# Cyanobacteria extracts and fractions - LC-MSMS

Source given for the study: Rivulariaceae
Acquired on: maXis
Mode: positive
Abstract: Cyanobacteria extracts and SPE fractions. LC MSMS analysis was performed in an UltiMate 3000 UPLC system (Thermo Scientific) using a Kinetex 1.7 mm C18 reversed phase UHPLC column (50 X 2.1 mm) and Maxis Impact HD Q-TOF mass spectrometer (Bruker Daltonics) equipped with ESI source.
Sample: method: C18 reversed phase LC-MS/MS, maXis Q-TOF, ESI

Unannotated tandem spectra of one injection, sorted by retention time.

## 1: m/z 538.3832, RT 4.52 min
100.0840 <10>;
114.1016 <100>;
115.1050 <8>;
196.1503 <13>;
224.1484 <32>;
225.1514 <6>;
383.2827 <10>;
538.3827 <11>

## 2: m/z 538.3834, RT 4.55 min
100.0841 <12>;
114.1015 <100>;
115.1046 <8>;
196.1513 <13>;
224.1486 <28>;
225.1536 <5>;
383.2801 <7>;
538.3823 <11>

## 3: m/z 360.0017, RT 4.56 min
90.9483 <25>;
129.0308 <16>;
136.0372 <27>;
149.0720 <17>;
159.0930 <20>;
163.0886 <17>;
173.0719 <17>;
187.1315 <26>;
188.8960 <25>;
189.0031 <16>;
319.1421 <100>;
343.1811 <16>;
357.1858 <23>;
358.1918 <15>

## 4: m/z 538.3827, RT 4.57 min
100.0850 <13>;
114.1017 <100>;
115.1058 <8>;
196.1519 <15>;
224.1476 <34>;
225.1492 <5>;
265.1776 <4>;
383.2810 <7>;
538.3799 <11>

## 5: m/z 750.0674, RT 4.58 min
95.0550 <6>;
119.0588 <5>;
147.0589 <5>;
149.0730 <10>;
151.0896 <13>;
157.0803 <5>;
161.0757 <13>;
163.0902 <6>;
189.1051 <5>;
311.1150 <6>;
315.1859 <50>;
316.1919 <15>;
317.1993 <21>;
318.2046 <6>;
433.8477 <6>;
747.0624 <19>;
748.0596 <100>;
750.0605 <73>

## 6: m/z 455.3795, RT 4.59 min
70.0330 <6>;
73.9929 <3>;
95.0592 <3>;
105.0413 <3>;
109.0752 <3>;
112.0489 <5>;
116.0449 <48>;
117.0483 <3>;
121.0425 <2>;
158.0589 <20>;
159.0609 <4>;
175.1238 <3>;
352.3100 <4>;
378.2960 <16>;
379.2935 <5>;
396.3034 <46>;
397.3054 <8>;
455.3788 <100>

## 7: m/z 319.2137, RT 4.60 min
105.0426 <23>;
107.0603 <23>;
119.0598 <20>;
121.0767 <21>;
131.0607 <26>;
133.0773 <27>;
145.0790 <20>;
147.0557 <18>;
155.0635 <21>;
157.0773 <28>;
159.0973 <17>;
161.0724 <23>;
169.0809 <21>;
173.0787 <15>;
173.1097 <20>;
183.0961 <19>;
185.1144 <22>;
319.2144 <100>

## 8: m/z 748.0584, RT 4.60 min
117.0435 <8>;
147.0579 <8>;
149.0718 <10>;
151.0894 <14>;
161.0755 <16>;
179.0878 <9>;
315.1853 <40>;
316.1862 <12>;
317.2005 <31>;
319.2128 <39>;
320.2169 <10>;
374.7799 <9>;
431.8407 <23>;
432.8430 <8>;
433.8476 <15>;
745.0411 <21>;
746.0450 <100>;
748.0615 <88>

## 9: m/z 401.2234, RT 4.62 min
109.0745 <5>;
177.0691 <89>;
178.0725 <9>;
187.0905 <10>;
299.1497 <7>;
341.1985 <6>;
399.2097 <7>;
401.2217 <100>

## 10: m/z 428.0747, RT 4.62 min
105.0430 <67>;
111.0189 <11>;
119.0611 <18>;
122.0703 <17>;
133.0768 <18>;
143.0608 <16>;
144.0669 <8>;
147.0561 <11>;
151.0541 <12>;
161.0749 <58>;
189.0724 <26>;
197.0531 <28>;
199.0511 <14>;
225.0512 <100>;
226.0533 <15>;
227.0489 <36>;
426.0767 <9>;
428.0725 <14>

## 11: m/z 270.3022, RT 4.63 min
102.1007 <2>;
105.0432 <2>;
133.0770 <1>;
155.0605 <1>;
159.0934 <1>;
171.0961 <1>;
184.1868 <3>;
186.2018 <29>;
187.2056 <3>;
270.3020 <100>

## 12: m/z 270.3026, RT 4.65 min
100.0852 <1>;
117.0425 <1>;
131.0616 <2>;
143.0616 <2>;
147.0923 <2>;
159.0944 <2>;
184.1878 <3>;
186.2027 <32>;
187.2077 <3>;
270.3021 <100>

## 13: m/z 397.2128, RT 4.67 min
115.0493 <2>;
141.0289 <8>;
155.0467 <3>;
223.0779 <4>;
237.0948 <14>;
241.0904 <30>;
242.0918 <3>;
255.1057 <34>;
256.1102 <5>;
265.1275 <20>;
266.1315 <3>;
269.1229 <5>;
279.1446 <53>;
280.1472 <6>;
355.1635 <26>;
356.1673 <5>;
397.2117 <100>

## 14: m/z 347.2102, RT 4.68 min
83.0189 <10>;
95.0588 <10>;
105.0435 <19>;
131.0602 <9>;
133.0769 <11>;
135.0558 <12>;
145.0790 <16>;
155.0627 <11>;
169.0815 <11>;
173.1137 <10>;
183.0962 <16>;
221.1185 <10>;
303.2552 <26>;
305.1618 <30>;
331.2502 <12>;
345.1931 <41>;
345.2316 <19>;
347.2103 <100>

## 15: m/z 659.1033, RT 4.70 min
222.0027 <9>;
380.0988 <4>;
424.0905 <39>;
425.0927 <8>;
426.0878 <13>;
579.1352 <4>;
623.1265 <100>;
624.1288 <31>;
625.1235 <39>;
626.1269 <8>;
659.1036 <35>

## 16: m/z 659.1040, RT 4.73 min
222.0027 <12>;
380.0983 <6>;
424.0898 <52>;
425.0935 <11>;
426.0878 <15>;
579.1368 <4>;
623.1261 <100>;
624.1293 <35>;
625.1240 <43>;
626.1263 <8>;
659.1033 <28>

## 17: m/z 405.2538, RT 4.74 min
105.0412 <1>;
107.0215 <2>;
119.0594 <2>;
131.0605 <2>;
147.0933 <2>;
151.0516 <2>;
169.0833 <2>;
171.0946 <2>;
197.1119 <1>;
207.1202 <3>;
310.0642 <1>;
335.1750 <1>;
363.2055 <13>;
364.2058 <4>;
375.2444 <2>;
403.2416 <2>;
403.2693 <2>;
405.2543 <100>

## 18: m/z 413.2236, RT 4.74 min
91.0265 <13>;
105.0422 <13>;
119.0586 <12>;
131.0628 <7>;
143.0611 <15>;
145.0274 <40>;
145.0785 <11>;
153.0182 <13>;
157.0790 <12>;
161.0773 <8>;
162.0896 <20>;
347.2533 <9>;
355.1769 <11>;
371.1781 <25>;
373.1935 <26>;
411.2108 <8>;
411.2423 <12>;
413.2239 <100>

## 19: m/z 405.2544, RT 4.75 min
105.0418 <2>;
123.0547 <1>;
129.0443 <1>;
131.0582 <1>;
133.0760 <2>;
145.0788 <2>;
169.0833 <1>;
173.0748 <1>;
185.1128 <1>;
197.1107 <1>;
207.1213 <1>;
221.0992 <1>;
335.1744 <3>;
345.1928 <2>;
363.2081 <14>;
364.2077 <3>;
403.2455 <2>;
405.2541 <100>

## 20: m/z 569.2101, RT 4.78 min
100.0843 <100>;
101.0877 <7>;
120.0552 <48>;
286.0630 <20>;
288.0606 <11>;
314.0598 <9>;
316.0571 <4>;
441.1644 <28>;
442.1686 <8>;
443.1625 <18>

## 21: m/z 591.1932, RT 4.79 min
555.2151 <100>;
556.2179 <31>;
557.2136 <36>;
558.2160 <8>

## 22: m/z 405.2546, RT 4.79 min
91.0266 <8>;
109.0371 <6>;
121.0770 <9>;
131.0605 <8>;
137.0364 <8>;
143.0605 <7>;
145.0765 <6>;
155.0676 <8>;
157.0778 <11>;
159.0937 <9>;
171.0976 <7>;
183.0984 <9>;
195.0993 <7>;
197.1134 <11>;
363.2025 <12>;
402.2841 <7>;
403.2808 <8>;
405.2530 <100>

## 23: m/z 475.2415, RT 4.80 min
257.1011 <100>;
258.1043 <14>;
473.2828 <4>;
473.3384 <7>;
473.3911 <7>;
475.2416 <83>

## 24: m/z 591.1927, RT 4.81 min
112.0493 <8>;
212.1481 <14>;
519.2358 <4>;
555.2151 <100>;
556.2183 <31>;
557.2131 <39>;
558.2139 <7>

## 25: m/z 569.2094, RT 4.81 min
100.0844 <100>;
101.0878 <7>;
120.0553 <41>;
121.0598 <4>;
286.0641 <22>;
288.0594 <10>;
314.0583 <7>;
316.0547 <6>;
441.1661 <21>;
442.1681 <5>;
443.1615 <17>

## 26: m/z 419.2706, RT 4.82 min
105.0413 <2>;
106.0240 <5>;
116.0067 <2>;
121.0013 <2>;
131.0610 <2>;
135.0925 <2>;
145.0381 <15>;
146.0406 <2>;
211.1329 <2>;
219.1971 <3>;
237.2062 <8>;
266.2314 <7>;
312.2387 <2>;
357.1884 <2>;
377.2220 <13>;
378.2221 <3>;
417.2528 <6>;
419.2705 <100>

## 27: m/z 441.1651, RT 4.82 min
100.0840 <36>;
105.0436 <11>;
107.0612 <13>;
109.0753 <12>;
120.0550 <63>;
128.0072 <11>;
135.0954 <12>;
137.0721 <10>;
143.0608 <11>;
148.0530 <53>;
159.0930 <12>;
167.0066 <19>;
169.0228 <13>;
184.0315 <11>;
352.2384 <47>;
401.2213 <26>;
421.2573 <15>;
439.2715 <100>

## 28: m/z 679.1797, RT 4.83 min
121.0760 <45>;
157.0563 <33>;
184.0235 <65>;
201.0513 <100>;
357.0944 <43>;
383.0768 <45>;
385.0894 <34>;
393.0725 <31>;
395.0706 <20>;
401.0878 <60>;
421.0683 <20>;
585.1593 <67>;
586.1628 <21>;
587.1583 <27>;
621.1370 <80>;
622.1403 <22>;
623.1339 <55>;
679.1797 <22>

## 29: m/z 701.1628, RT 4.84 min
359.0689 <5>;
563.1526 <17>;
564.1556 <4>;
565.1462 <7>;
607.1412 <43>;
608.1466 <11>;
609.1388 <15>;
665.1847 <100>;
666.1877 <32>;
667.1827 <41>;
668.1860 <10>;
701.1618 <60>

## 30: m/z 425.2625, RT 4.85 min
81.0394 <14>;
95.0574 <15>;
105.0422 <32>;
109.0751 <100>;
110.0775 <10>;
119.0599 <33>;
131.0589 <18>;
133.0385 <10>;
135.0570 <22>;
143.0631 <19>;
145.0784 <20>;
149.1113 <12>;
157.0800 <21>;
159.0580 <29>;
173.0774 <11>;
180.0738 <13>;
255.1213 <11>;
423.3049 <11>

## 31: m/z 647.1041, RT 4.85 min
150.0678 <13>;
189.1083 <20>;
211.9798 <14>;
215.1022 <12>;
224.1494 <16>;
254.1754 <10>;
320.1740 <15>;
422.1109 <100>;
423.1074 <25>;
424.1089 <23>;
537.3678 <12>;
611.1279 <83>;
612.1318 <25>;
613.1276 <34>;
644.0100 <11>;
644.3391 <26>;
645.3539 <17>;
647.0996 <26>

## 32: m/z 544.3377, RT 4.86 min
86.0673 <4>;
104.0798 <24>;
124.9747 <7>;
184.0541 <100>;
185.0571 <6>;
526.3246 <5>;
544.3365 <16>

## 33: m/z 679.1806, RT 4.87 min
121.0752 <20>;
157.0568 <11>;
184.0235 <34>;
201.0515 <43>;
213.0512 <9>;
277.0775 <10>;
357.0931 <18>;
383.0760 <21>;
385.0922 <10>;
393.0730 <20>;
401.0864 <22>;
585.1611 <27>;
587.1566 <11>;
621.1371 <35>;
622.1404 <13>;
623.1326 <26>;
677.3723 <100>;
679.1788 <10>

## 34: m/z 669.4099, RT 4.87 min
609.3872 <23>;
610.3918 <10>;
611.3970 <2>;
669.4098 <100>

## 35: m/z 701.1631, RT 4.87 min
243.0998 <4>;
359.0736 <8>;
563.1457 <11>;
607.1385 <35>;
608.1492 <11>;
609.1375 <13>;
610.1354 <5>;
665.1852 <100>;
666.1814 <23>;
667.1820 <34>;
668.1870 <8>;
698.4152 <5>;
701.1603 <73>

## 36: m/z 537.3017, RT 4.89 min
119.0602 <8>;
121.0758 <5>;
131.0614 <7>;
133.0773 <7>;
145.0783 <10>;
147.0946 <7>;
159.0955 <7>;
161.1113 <6>;
173.1123 <10>;
175.1274 <5>;
183.0972 <7>;
187.1288 <6>;
201.1459 <9>;
211.1306 <6>;
267.1971 <10>;
285.2086 <16>;
377.2590 <5>;
537.3008 <100>

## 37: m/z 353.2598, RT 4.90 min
81.0396 <35>;
91.0261 <26>;
93.0418 <29>;
95.0559 <44>;
107.0583 <72>;
109.0747 <27>;
121.0765 <44>;
123.0923 <23>;
131.0609 <31>;
133.0759 <24>;
135.0943 <44>;
145.0779 <24>;
149.1095 <49>;
161.1111 <32>;
163.1257 <26>;
173.1118 <33>;
187.1275 <22>;
261.2083 <100>

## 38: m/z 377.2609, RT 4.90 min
91.0251 <47>;
105.0425 <49>;
117.0444 <49>;
119.0598 <64>;
131.0614 <100>;
133.0773 <67>;
145.0784 <93>;
147.0941 <55>;
159.0953 <73>;
161.1109 <50>;
171.0961 <47>;
173.1124 <79>;
175.1280 <60>;
183.0976 <47>;
187.1290 <61>;
201.1462 <78>;
267.1973 <85>;
285.2086 <100>

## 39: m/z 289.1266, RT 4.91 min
91.0249 <13>;
93.0413 <13>;
98.9474 <12>;
105.0432 <12>;
112.9639 <12>;
117.0438 <10>;
119.0600 <8>;
130.9773 <100>;
131.0611 <14>;
145.0792 <10>;
148.9900 <69>;
156.0142 <29>;
167.0023 <28>;
171.0724 <21>;
191.0038 <15>;
203.0051 <12>;
208.0938 <9>;
217.0204 <9>

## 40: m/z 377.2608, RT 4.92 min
91.0261 <39>;
105.0426 <47>;
117.0445 <41>;
119.0603 <64>;
121.0751 <42>;
131.0615 <87>;
133.0763 <74>;
145.0786 <83>;
147.0939 <60>;
159.0952 <62>;
161.1106 <41>;
173.1128 <69>;
183.0979 <40>;
185.1127 <43>;
187.1294 <59>;
201.1454 <58>;
267.1978 <77>;
285.2084 <100>

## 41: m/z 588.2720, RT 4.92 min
112.0494 <39>;
119.0592 <6>;
121.0758 <7>;
125.0714 <8>;
137.0731 <6>;
139.0880 <19>;
149.0734 <7>;
152.0844 <7>;
156.1167 <14>;
168.1176 <8>;
175.0910 <7>;
193.1026 <8>;
194.0997 <7>;
212.1475 <100>;
213.1495 <12>;
224.1847 <21>;
280.2149 <19>;
330.2335 <7>

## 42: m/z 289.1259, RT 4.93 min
91.0260 <19>;
98.9471 <24>;
104.0799 <22>;
105.0424 <27>;
112.9641 <34>;
119.0613 <27>;
130.9784 <87>;
139.0092 <18>;
148.9895 <70>;
156.0133 <21>;
158.9739 <17>;
167.0022 <35>;
171.0734 <28>;
184.0540 <100>;
191.0034 <22>;
200.9858 <16>;
227.0031 <18>;
240.0827 <40>

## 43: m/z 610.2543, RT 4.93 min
234.1311 <100>;
235.1341 <10>;
311.0138 <7>;
313.0115 <6>;
320.2095 <14>;
348.2052 <65>;
349.2093 <17>;
397.0890 <6>;
399.0883 <5>;
406.2500 <13>;
608.2565 <80>;
610.2545 <80>

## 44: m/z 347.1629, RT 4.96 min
130.9776 <54>;
147.0087 <31>;
148.9899 <38>;
156.0143 <98>;
158.9754 <21>;
167.0021 <18>;
176.9868 <17>;
191.0050 <34>;
203.0049 <26>;
217.0215 <22>;
219.0354 <16>;
228.0412 <30>;
266.1324 <43>;
275.1377 <36>;
293.0424 <100>;
311.0544 <86>;
331.2059 <23>;
347.1626 <62>

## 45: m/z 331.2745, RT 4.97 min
67.0234 <17>;
69.0389 <9>;
71.0539 <39>;
81.0392 <60>;
83.0565 <26>;
85.0716 <41>;
95.0577 <100>;
96.0611 <13>;
97.0728 <12>;
109.0747 <90>;
123.0902 <26>;
124.0957 <8>;
137.1092 <21>;
151.1246 <9>;
165.1439 <9>;
239.2213 <36>;
257.2369 <23>;
313.2639 <35>

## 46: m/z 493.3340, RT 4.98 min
95.0572 <16>;
109.0747 <11>;
123.0918 <10>;
184.0535 <45>;
239.2218 <54>;
240.2248 <7>;
257.2329 <13>;
313.2631 <100>;
314.2664 <24>;
365.1379 <9>;
383.1504 <11>;
401.1601 <11>;
419.1707 <34>;
420.1766 <9>;
421.1727 <13>;
437.1823 <17>;
438.1854 <8>;
439.1855 <7>

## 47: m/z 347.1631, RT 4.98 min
130.9775 <53>;
147.0078 <33>;
148.9903 <45>;
156.0150 <90>;
158.9749 <21>;
172.9914 <15>;
176.9869 <17>;
191.0042 <37>;
219.0345 <24>;
227.0082 <15>;
228.0408 <22>;
251.0286 <15>;
266.1326 <51>;
275.1405 <37>;
293.0416 <100>;
311.0540 <81>;
331.2061 <15>;
347.1634 <71>

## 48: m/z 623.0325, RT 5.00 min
269.9236 <4>;
331.9436 <8>;
351.9510 <6>;
393.9625 <17>;
413.9706 <9>;
415.9673 <11>;
455.9829 <17>;
457.9781 <5>;
475.9900 <18>;
477.9843 <29>;
540.0041 <80>;
541.0071 <9>;
558.0147 <27>;
621.4198 <7>;
623.0319 <100>

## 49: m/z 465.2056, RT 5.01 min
365.1383 <22>;
379.0991 <10>;
381.1126 <10>;
381.1909 <21>;
383.1468 <17>;
395.0871 <8>;
397.1067 <23>;
399.1196 <12>;
401.1633 <68>;
402.1619 <13>;
417.1328 <18>;
419.1713 <100>;
420.1764 <38>;
435.1443 <57>;
436.1427 <17>;
437.1833 <47>;
438.1847 <17>;
442.1898 <13>

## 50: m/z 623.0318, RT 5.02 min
269.9250 <4>;
289.9310 <5>;
290.9153 <4>;
291.9273 <4>;
331.9436 <10>;
351.9510 <9>;
353.9482 <5>;
393.9629 <19>;
413.9683 <13>;
415.9662 <14>;
455.9832 <17>;
457.9799 <5>;
475.9888 <19>;
477.9855 <34>;
540.0035 <92>;
541.0062 <10>;
558.0150 <30>;
623.0314 <100>

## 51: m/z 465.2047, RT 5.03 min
363.1774 <10>;
365.1401 <27>;
366.1397 <10>;
381.1114 <19>;
381.1918 <22>;
383.1490 <26>;
397.1068 <26>;
399.1238 <14>;
401.1591 <58>;
402.1657 <12>;
417.1347 <15>;
419.1724 <100>;
420.1759 <28>;
435.1448 <52>;
436.1479 <13>;
437.1855 <55>;
438.1808 <21>;
442.1868 <12>

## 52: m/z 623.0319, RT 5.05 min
289.9322 <5>;
291.9258 <4>;
331.9438 <11>;
351.9514 <7>;
353.9447 <4>;
393.9628 <19>;
413.9709 <13>;
415.9671 <11>;
455.9823 <16>;
457.9801 <7>;
475.9903 <18>;
477.9849 <31>;
478.9845 <4>;
540.0037 <86>;
541.0077 <8>;
558.0157 <29>;
621.2616 <11>;
623.0317 <100>

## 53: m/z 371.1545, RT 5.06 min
91.0284 <3>;
136.0433 <2>;
156.0141 <2>;
170.9918 <6>;
171.9927 <3>;
185.0098 <2>;
297.9838 <2>;
327.1879 <2>;
328.1977 <2>;
369.2680 <2>;
371.1548 <100>

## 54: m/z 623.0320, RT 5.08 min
264.9558 <4>;
282.9678 <6>;
289.9315 <5>;
300.9793 <6>;
331.9434 <9>;
351.9522 <6>;
393.9635 <17>;
413.9719 <11>;
415.9677 <11>;
455.9824 <17>;
457.9799 <5>;
475.9903 <19>;
477.9854 <31>;
540.0048 <81>;
541.0079 <10>;
558.0145 <27>;
621.2618 <30>;
623.0323 <100>

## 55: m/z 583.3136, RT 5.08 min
95.0570 <9>;
97.0732 <5>;
109.0744 <7>;
121.0757 <16>;
135.0925 <20>;
139.0884 <5>;
149.1102 <13>;
163.1272 <6>;
165.1428 <5>;
177.1437 <4>;
191.1602 <4>;
247.2279 <49>;
248.2328 <9>;
265.2389 <100>;
266.2421 <17>;
339.2801 <77>;
340.2831 <19>;
357.2928 <6>

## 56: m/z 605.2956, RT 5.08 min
148.9989 <4>;
230.9804 <5>;
248.9913 <7>;
341.0410 <4>;
379.2748 <100>;
380.2795 <27>;
421.2889 <5>;
605.2968 <15>

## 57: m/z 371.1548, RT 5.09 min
105.0422 <3>;
109.0747 <2>;
125.9679 <2>;
247.9144 <5>;
287.9342 <3>;
290.9677 <3>;
295.1504 <2>;
321.2052 <2>;
339.2162 <4>;
355.9474 <5>;
371.1551 <100>

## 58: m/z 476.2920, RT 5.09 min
89.0304 <1>;
133.0621 <1>;
177.0904 <1>;
451.2689 <1>;
473.2822 <7>;
473.7855 <3>;
474.2827 <1>;
476.2918 <100>

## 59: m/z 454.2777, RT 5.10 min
89.0303 <2>;
133.0615 <2>;
144.0550 <1>;
277.0817 <1>;
365.1332 <2>;
371.1540 <2>;
372.1537 <1>;
383.1468 <1>;
401.1596 <2>;
411.2030 <1>;
419.1702 <3>;
430.1951 <5>;
437.1796 <1>;
451.2686 <9>;
451.7679 <3>;
452.2102 <3>;
452.2729 <2>;
454.2771 <100>

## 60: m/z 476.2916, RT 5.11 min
89.0301 <1>;
133.0630 <2>;
177.0972 <1>;
381.1918 <1>;
401.1588 <1>;
403.2028 <1>;
404.2029 <1>;
405.1906 <1>;
411.2121 <1>;
433.1927 <1>;
451.1414 <1>;
451.2024 <1>;
469.1459 <1>;
473.2834 <7>;
473.7876 <4>;
474.2890 <1>;
474.3349 <1>;
476.2916 <100>

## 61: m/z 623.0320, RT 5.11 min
289.9307 <4>;
331.9449 <7>;
351.9507 <7>;
353.9485 <4>;
393.9641 <14>;
413.9706 <9>;
415.9671 <11>;
455.9821 <14>;
457.9788 <4>;
475.9896 <16>;
477.9855 <26>;
540.0037 <77>;
541.0069 <9>;
558.0150 <22>;
621.2626 <5>;
623.0314 <100>

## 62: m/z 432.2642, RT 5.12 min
133.0628 <8>;
233.0579 <3>;
349.1563 <3>;
371.1528 <14>;
372.1584 <10>;
385.1868 <3>;
401.1658 <4>;
403.1924 <13>;
404.1895 <7>;
405.1917 <4>;
407.7413 <3>;
410.1578 <3>;
429.2532 <8>;
429.3146 <10>;
429.7564 <5>;
430.1999 <8>;
430.2572 <4>;
432.2642 <100>

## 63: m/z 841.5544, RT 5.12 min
120.0556 <2>;
168.0812 <2>;
371.1549 <5>;
719.3450 <2>;
720.3547 <2>;
721.3524 <1>;
753.3698 <4>;
754.3720 <1>;
781.3071 <4>;
783.2677 <1>;
792.3291 <2>;
797.2736 <1>;
815.3326 <1>;
826.4140 <1>;
838.3528 <1>;
839.3737 <1>;
839.5588 <1>;
841.5542 <100>

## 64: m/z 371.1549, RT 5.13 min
81.0403 <2>;
105.0390 <2>;
107.0567 <2>;
133.0792 <2>;
170.9867 <2>;
171.9960 <2>;
185.0083 <6>;
199.0281 <2>;
254.9119 <2>;
275.0779 <2>;
297.9771 <3>;
308.9836 <2>;
327.1815 <3>;
328.1889 <2>;
371.1541 <100>

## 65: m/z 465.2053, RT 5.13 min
365.1406 <27>;
369.0746 <9>;
381.1065 <10>;
383.1486 <20>;
384.1559 <12>;
395.0896 <15>;
397.1094 <31>;
401.1572 <59>;
402.1637 <11>;
417.1312 <19>;
419.1737 <100>;
420.1713 <10>;
421.1757 <10>;
435.1413 <41>;
436.1467 <12>;
437.1791 <24>;
438.1812 <15>;
442.1942 <11>

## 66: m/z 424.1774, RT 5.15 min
109.0778 <5>;
220.9186 <6>;
278.0005 <6>;
365.1403 <32>;
366.1445 <6>;
367.1747 <8>;
381.1861 <7>;
383.1494 <34>;
384.1507 <7>;
385.1659 <13>;
397.1005 <6>;
401.1613 <68>;
401.6618 <13>;
402.1655 <13>;
403.1654 <10>;
419.1723 <100>;
420.1734 <21>;
421.1672 <11>

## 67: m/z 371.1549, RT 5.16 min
104.0351 <2>;
105.0425 <4>;
138.9632 <3>;
159.9944 <2>;
185.0074 <6>;
199.0234 <2>;
228.8966 <2>;
247.9199 <3>;
271.9113 <2>;
287.9423 <2>;
371.1549 <100>

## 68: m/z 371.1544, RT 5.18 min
100.9428 <5>;
105.0457 <5>;
167.9844 <2>;
170.9908 <4>;
185.0063 <4>;
186.0141 <3>;
229.9058 <3>;
240.0955 <2>;
246.8994 <2>;
247.9196 <3>;
285.0002 <2>;
291.9754 <3>;
299.9752 <3>;
303.0526 <3>;
371.1536 <100>

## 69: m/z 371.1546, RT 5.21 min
120.9534 <5>;
125.9669 <6>;
247.9199 <12>;
254.9119 <7>;
271.9228 <5>;
283.9359 <4>;
285.9424 <4>;
291.9370 <4>;
297.9784 <5>;
328.1867 <4>;
331.9493 <7>;
369.1526 <5>;
371.1529 <100>

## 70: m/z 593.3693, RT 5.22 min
115.0101 <1>;
133.0619 <4>;
177.0925 <1>;
252.1037 <1>;
365.2946 <5>;
366.3000 <1>;
371.1587 <2>;
405.1766 <1>;
501.1161 <1>;
513.1204 <1>;
517.3683 <8>;
531.1201 <1>;
537.1376 <1>;
589.8546 <1>;
590.3600 <3>;
590.8592 <3>;
591.3130 <1>;
593.3693 <100>

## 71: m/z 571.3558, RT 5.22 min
85.0707 <1>;
89.0304 <3>;
97.0735 <2>;
153.0809 <1>;
162.0552 <1>;
177.0958 <2>;
371.1558 <8>;
372.1589 <2>;
472.0423 <1>;
479.1217 <1>;
483.1399 <1>;
550.0241 <1>;
568.3553 <3>;
568.8521 <2>;
569.2666 <2>;
571.3535 <100>

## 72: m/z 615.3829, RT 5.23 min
85.0706 <1>;
133.0644 <2>;
133.0776 <2>;
197.1814 <2>;
199.1035 <2>;
225.1796 <2>;
253.1804 <5>;
254.1833 <1>;
303.1807 <1>;
371.1559 <3>;
393.9709 <1>;
445.2746 <1>;
533.3462 <2>;
545.6131 <1>;
612.3730 <1>;
612.8525 <1>;
613.2948 <20>;
615.3810 <100>

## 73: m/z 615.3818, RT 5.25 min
109.0719 <3>;
133.0611 <3>;
165.0751 <2>;
167.0890 <4>;
169.1740 <2>;
177.0919 <3>;
293.1827 <2>;
351.1924 <4>;
440.8640 <2>;
457.3244 <2>;
483.2277 <3>;
514.6208 <2>;
612.7631 <3>;
613.2778 <9>;
613.3919 <3>;
615.3848 <100>

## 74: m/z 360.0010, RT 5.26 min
157.0791 <89>;
161.9892 <87>;
321.0552 <100>
